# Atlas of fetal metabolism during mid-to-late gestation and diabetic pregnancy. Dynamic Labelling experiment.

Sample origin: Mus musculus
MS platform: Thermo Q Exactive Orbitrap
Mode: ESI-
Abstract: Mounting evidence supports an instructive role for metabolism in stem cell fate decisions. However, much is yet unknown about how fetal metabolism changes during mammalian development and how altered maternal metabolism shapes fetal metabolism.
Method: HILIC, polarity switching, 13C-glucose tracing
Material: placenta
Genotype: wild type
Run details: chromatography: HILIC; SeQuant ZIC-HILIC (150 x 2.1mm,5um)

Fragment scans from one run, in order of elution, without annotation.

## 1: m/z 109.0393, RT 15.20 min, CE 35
BEGIN PEAKS
66.0330 | 100
70.8677 | 93
72.8077 | 92
56.1373 | 81
END PEAKS

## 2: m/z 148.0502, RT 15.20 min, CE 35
BEGIN PEAKS
106.0397 | 100
91.1837 | 84
129.1314 | 59
58.8340 | 58
78.7514 | 55
50.4257 | 52
58.5366 | 51
END PEAKS

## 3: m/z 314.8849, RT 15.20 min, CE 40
BEGIN PEAKS
314.8851 | 100
296.8744 | 72
252.8515 | 8
91.1854 | 7
256.4561 | 7
219.7191 | 7
60.2865 | 6
59.1228 | 6
67.1804 | 6
65.4264 | 5
66.6468 | 5
56.8791 | 5
53.4973 | 5
53.4754 | 5
END PEAKS

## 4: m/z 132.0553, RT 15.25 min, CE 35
BEGIN PEAKS
115.9191 | 100
115.0023 | 29
91.0288 | 15
106.0396 | 12
68.9943 | 9
END PEAKS

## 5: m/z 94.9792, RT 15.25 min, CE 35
BEGIN PEAKS
76.9686 | 100
94.9792 | 59
END PEAKS

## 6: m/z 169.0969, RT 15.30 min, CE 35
BEGIN PEAKS
169.0970 | 100
125.0959 | 8
143.0432 | 4
71.0121 | 4
END PEAKS

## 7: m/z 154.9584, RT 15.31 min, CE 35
BEGIN PEAKS
154.9583 | 100
136.9475 | 2
76.9687 | 2
88.8815 | 1
END PEAKS

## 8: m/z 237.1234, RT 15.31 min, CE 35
BEGIN PEAKS
237.1238 | 100
193.1328 | 12
108.8857 | 2
END PEAKS

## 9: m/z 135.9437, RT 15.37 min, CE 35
BEGIN PEAKS
109.9406 | 100
135.9436 | 68
109.0389 | 3
106.0400 | 2
129.1499 | 2
END PEAKS

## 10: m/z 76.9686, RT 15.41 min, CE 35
BEGIN PEAKS
76.9686 | 100
58.9705 | 2
59.9659 | 1
END PEAKS

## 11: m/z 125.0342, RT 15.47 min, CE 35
BEGIN PEAKS
125.0343 | 100
83.0241 | 28
56.0334 | 25
END PEAKS

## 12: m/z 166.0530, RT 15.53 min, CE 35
BEGIN PEAKS
166.0530 | 100
79.9559 | 38
80.9637 | 3
END PEAKS
